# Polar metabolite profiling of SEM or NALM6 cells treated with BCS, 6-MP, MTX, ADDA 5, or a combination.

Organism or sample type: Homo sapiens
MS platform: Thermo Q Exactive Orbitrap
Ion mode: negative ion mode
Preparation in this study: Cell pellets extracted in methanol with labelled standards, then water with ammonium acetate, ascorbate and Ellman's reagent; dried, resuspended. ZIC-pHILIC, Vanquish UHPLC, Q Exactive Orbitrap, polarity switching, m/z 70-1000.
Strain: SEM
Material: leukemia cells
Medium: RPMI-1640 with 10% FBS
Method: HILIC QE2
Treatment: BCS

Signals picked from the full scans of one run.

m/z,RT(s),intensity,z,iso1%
331.088,530,2.7e5,-,-
251.077,530,2.6e5,-,-
135.058,530,2.1e5,-,-
185.010,530,1.8e5,-,-
81.046,530,1.6e5,-,-
140.037,530,1.6e5,-,-
276.987,531,2.2e6,-,-
334.047,531,1.8e6,-,-
351.038,531,1.2e6,-,-
275.013,531,1.2e6,-,-
275.979,531,8.7e5,-,-
362.042,531,8.5e5,-,-
362.994,531,7.6e5,-,-
336.063,531,6.5e5,-,-
586.993,531,6.2e5,-,-
350.976,531,5.9e5,-,-
381.049,531,5.6e5,-,-
380.064,531,4.2e5,-,-
321.001,531,3.8e5,-,-
379.033,531,3.1e5,-,-
416.947,531,2.7e5,-,-
350.042,531,2.4e5,-,-
306.053,531,2.1e5,-,-
291.054,531,2.0e5,-,-
380.053,531,1.7e5,-,-
333.029,531,1.6e5,-,-
362.054,531,1.4e5,-,-
163.075,532,7.0e5,-,-
165.098,532,6.2e5,-,-
154.063,532,5.4e5,-,-
197.023,532,4.3e5,-,-
76.970,532,3.7e5,-,-
191.038,532,3.4e5,-,-
145.062,532,3.0e5,-,-
91.022,532,2.9e5,-,-
100.040,532,2.5e5,-,-
407.084,532,2.1e5,1,26
312.065,532,2.1e5,-,-
269.014,532,1.9e5,-,-
156.014,532,1.6e5,-,-
345.068,532,1.4e5,-,-
393.001,532,1.3e5,-,-
109.031,532,1.3e5,-,-
291.072,533,1.5e6,-,-
439.090,533,1.4e6,-,-
383.064,533,1.1e6,-,-
283.264,533,6.0e5,-,-
287.041,533,4.3e5,-,-
469.101,533,3.7e5,-,-
274.057,533,3.1e5,-,-
123.010,533,3.0e5,-,-
165.052,533,2.9e5,-,-
165.055,533,2.4e5,-,-
381.084,533,2.3e5,-,-
118.016,533,2.2e5,-,-
664.119,533,2.1e5,1,29
307.031,533,2.1e5,-,-
293.069,533,2.1e5,-,-
186.042,533,1.8e5,-,-
129.094,533,1.3e5,-,-
334.078,535,1.6e6,-,-
151.005,535,1.6e6,1,8
438.094,535,3.8e5,-,-
382.068,535,3.6e5,-,-
193.036,535,3.4e5,-,-
229.036,535,3.2e5,-,-
155.001,535,2.8e5,-,-
252.034,535,2.7e5,-,-
378.067,535,1.8e5,-,-
167.006,535,1.6e5,-,-
185.046,535,1.6e5,-,-
171.140,535,1.5e5,-,-
100.988,535,1.4e5,-,-
125.008,535,1.4e5,-,-
377.054,536,4.4e5,1,13
367.069,536,2.6e5,-,-
247.046,536,1.3e6,1,12
440.094,536,3.1e5,-,-
92.047,536,3.0e5,-,-
200.998,536,1.3e5,-,-
382.080,537,3.5e5,-,-
332.063,537,1.4e5,-,-
168.014,538,2.2e6,-,-
71.014,538,9.6e5,-,-
121.031,538,3.5e5,-,-
255.992,538,3.0e5,-,-
335.081,538,2.4e5,1,11
144.970,538,2.0e5,-,-
171.042,538,1.6e5,-,-
212.003,538,1.5e5,-,-
167.000,538,1.5e5,-,-
138.016,538,1.4e5,-,-
170.047,538,1.4e5,-,-
402.014,538,1.4e5,-,-
124.018,538,1.3e5,-,-
335.062,539,1.5e6,-,-
320.965,539,3.4e5,-,-
563.950,539,9.7e5,-,-
419.064,539,5.6e5,-,-
321.081,539,5.5e5,-,-
